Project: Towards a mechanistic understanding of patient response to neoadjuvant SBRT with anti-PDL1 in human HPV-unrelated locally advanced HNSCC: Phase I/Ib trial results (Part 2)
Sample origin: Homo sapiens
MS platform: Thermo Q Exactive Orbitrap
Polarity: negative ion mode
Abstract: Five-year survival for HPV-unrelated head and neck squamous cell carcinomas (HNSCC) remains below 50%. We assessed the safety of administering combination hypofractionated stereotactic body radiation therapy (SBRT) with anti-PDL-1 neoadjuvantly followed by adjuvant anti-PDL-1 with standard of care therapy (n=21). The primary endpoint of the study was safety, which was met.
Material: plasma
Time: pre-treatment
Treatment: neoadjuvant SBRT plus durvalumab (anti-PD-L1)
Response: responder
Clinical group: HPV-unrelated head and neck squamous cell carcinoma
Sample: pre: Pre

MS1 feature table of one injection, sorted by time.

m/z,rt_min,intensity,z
199.037,2.21,1.6e5,-
169.014,2.21,1.5e5,-
171.041,2.21,1.4e5,-
114.008,2.21,1.4e5,-
221.057,2.21,1.2e5,-
129.032,2.21,1.2e5,-
146.054,2.21,1.2e5,-
119.047,2.21,1.1e5,-
121.039,2.21,1.1e5,-
211.037,2.21,1.1e5,-
193.026,2.21,1.1e5,-
128.024,2.21,1.1e5,-
165.020,2.21,1.0e5,-
196.026,2.21,1.0e5,-
202.073,2.21,1.0e5,-
169.026,2.21,1.0e5,-
204.052,2.21,9.6e4,-
210.041,2.21,9.6e4,-
237.053,2.21,8.9e4,-
197.046,2.21,8.7e4,-
216.052,2.21,8.6e4,-
192.031,2.21,8.5e4,-
148.038,2.21,8.3e4,-
187.049,2.21,8.2e4,-
172.038,2.21,8.1e4,-
154.040,2.21,6.8e4,-
182.010,2.21,6.6e4,-
209.021,2.21,6.5e4,-
222.041,2.21,6.2e4,-
179.056,2.21,6.0e4,-
197.021,2.21,5.5e4,-
157.038,2.21,5.1e4,-
171.018,2.21,5.1e4,-
157.027,2.21,4.6e4,-
197.034,2.21,4.5e4,-
246.053,2.21,4.5e4,-
199.025,2.21,4.5e4,-
195.030,2.21,4.4e4,-
192.052,2.21,4.4e4,-
213.041,2.21,4.4e4,-
153.019,2.21,4.4e4,-
201.077,2.21,4.4e4,-
231.063,2.21,4.4e4,-
220.037,2.21,4.3e4,-
226.048,2.21,4.2e4,-
226.036,2.21,4.2e4,-
185.010,2.21,4.1e4,-
222.078,2.21,4.1e4,-
235.037,2.21,4.1e4,-
199.049,2.21,4.0e4,-
278.079,2.21,3.8e4,-
232.037,2.21,3.6e4,-
255.063,2.21,3.6e4,-
179.023,2.21,3.5e4,-
127.016,2.21,3.4e4,-
251.105,2.21,3.3e4,-
249.089,2.21,3.2e4,-
178.049,2.21,3.0e4,-
196.038,2.21,2.9e4,-
279.075,2.21,2.9e4,-
256.059,2.21,2.8e4,-
253.048,2.21,2.7e4,-
236.057,2.21,2.7e4,-
240.052,2.21,2.5e4,-
98.023,2.22,2.0e5,-
209.057,2.22,2.0e5,-
151.025,2.22,2.0e5,-
82.040,2.22,1.9e5,-
79.029,2.22,1.4e5,-
160.038,2.22,1.3e5,-
97.039,2.22,1.3e5,-
202.036,2.22,1.2e5,-
133.027,2.22,1.1e5,-
185.033,2.22,8.0e4,-
181.026,2.22,7.7e4,-
239.068,2.22,7.6e4,-
77.013,2.22,7.5e4,-
125.034,2.22,7.3e4,-
201.041,2.22,7.0e4,-
208.037,2.22,6.0e4,-
227.032,2.22,4.0e4,-
152.009,2.22,3.2e4,-
100.022,2.22,2.9e4,-
215.057,2.22,2.8e4,-
82.016,2.22,2.0e5,-
146.022,2.22,2.0e5,-
105.032,2.22,1.6e5,-
82.028,2.22,1.4e5,-
137.046,2.22,1.2e5,-
189.041,2.22,1.2e5,-
115.014,2.22,1.1e5,-
104.011,2.22,1.1e5,-
201.052,2.22,9.6e4,-
96.019,2.22,9.5e4,-
176.057,2.22,9.2e4,-
129.019,2.22,9.0e4,-
105.008,2.22,7.3e4,-
105.019,2.22,6.6e4,-
137.022,2.22,6.3e4,-
125.017,2.22,6.3e4,-
152.045,2.22,5.9e4,-
240.063,2.22,5.7e4,-
176.045,2.22,5.5e4,-
212.045,2.22,5.3e4,-
149.034,2.22,5.2e4,-
180.040,2.22,5.1e4,-
228.088,2.22,3.9e4,-
96.031,2.22,3.7e4,-
100.003,2.22,3.7e4,-
249.053,2.22,3.5e4,-
185.070,2.22,3.3e4,-
124.026,2.22,3.2e4,-
249.064,2.22,3.1e4,-
230.068,2.22,3.1e4,-
150.041,2.22,3.1e4,-
176.033,2.22,3.0e4,-
172.014,2.22,2.9e4,-
129.045,2.22,2.9e4,-
151.014,2.22,2.8e4,-
88.005,2.22,2.3e4,-
164.045,2.23,7.8e4,-
158.054,2.23,7.7e4,-
80.024,2.23,7.4e4,-
214.036,2.23,6.9e4,-
200.021,2.23,6.9e4,-
189.052,2.23,4.0e4,-
113.034,2.23,3.8e4,-
127.014,2.23,3.2e4,-
114.018,2.23,2.8e4,-
199.045,2.23,2.7e4,-
75.007,2.23,6.9e4,-
164.033,2.23,5.4e4,-
109.027,2.23,4.1e4,-
208.050,2.23,3.9e4,-
139.014,2.23,3.3e4,-
126.008,2.23,3.0e4,-
224.094,2.23,2.5e4,-
149.009,2.24,1.4e5,-
132.006,2.24,1.3e5,-
154.027,2.24,1.3e5,-
79.016,2.24,1.3e5,-
67.029,2.24,1.1e5,-
183.054,2.24,8.8e4,-
100.014,2.24,6.9e4,-
248.069,2.24,6.4e4,-
156.038,2.24,5.3e4,-
243.063,2.24,4.9e4,-
134.022,2.24,4.7e4,-
161.033,2.24,4.3e4,-
72.992,2.24,3.9e4,-
162.053,2.24,3.3e4,-
169.034,2.24,3.2e4,-
134.011,2.24,2.7e4,-
276.100,2.24,2.7e4,-
94.040,2.25,7.0e4,-
119.043,2.25,4.8e4,-
108.038,2.25,4.7e4,-
148.014,2.26,2.0e5,-
158.010,2.26,2.0e5,-
148.025,2.26,1.7e5,-
177.041,2.26,1.5e5,-
155.023,2.26,1.5e5,-
225.052,2.26,1.5e5,-
162.030,2.26,1.5e5,-
215.068,2.26,8.7e4,-
107.036,2.26,8.5e4,-
120.043,2.26,8.4e4,-
156.019,2.26,8.1e4,-
171.054,2.26,7.7e4,-
144.039,2.26,6.9e4,-
167.020,2.26,6.3e4,-
145.998,2.26,6.2e4,-
170.022,2.26,5.9e4,-
173.057,2.26,5.9e4,-
148.001,2.26,5.5e4,-
149.022,2.26,5.2e4,-
146.009,2.26,5.1e4,-
147.043,2.26,4.7e4,-
91.005,2.26,4.5e4,-
105.027,2.26,4.5e4,-
179.020,2.26,4.3e4,-
295.807,2.26,4.1e4,-
122.022,2.26,3.8e4,-
162.017,2.26,3.8e4,-
188.045,2.26,3.7e4,-
191.020,2.26,3.6e4,-
189.060,2.26,3.5e4,-
174.053,2.26,3.4e4,-
173.070,2.26,3.4e4,-
125.009,2.26,3.3e4,-
164.057,2.26,3.2e4,-
185.029,2.26,3.1e4,-
205.026,2.26,3.0e4,-
181.035,2.26,3.0e4,-
175.049,2.26,2.8e4,-
305.197,2.27,1.1e5,-
266.116,2.27,4.7e4,-
159.054,2.27,4.7e4,-
268.059,2.27,3.1e4,-
149.082,2.27,2.7e4,-
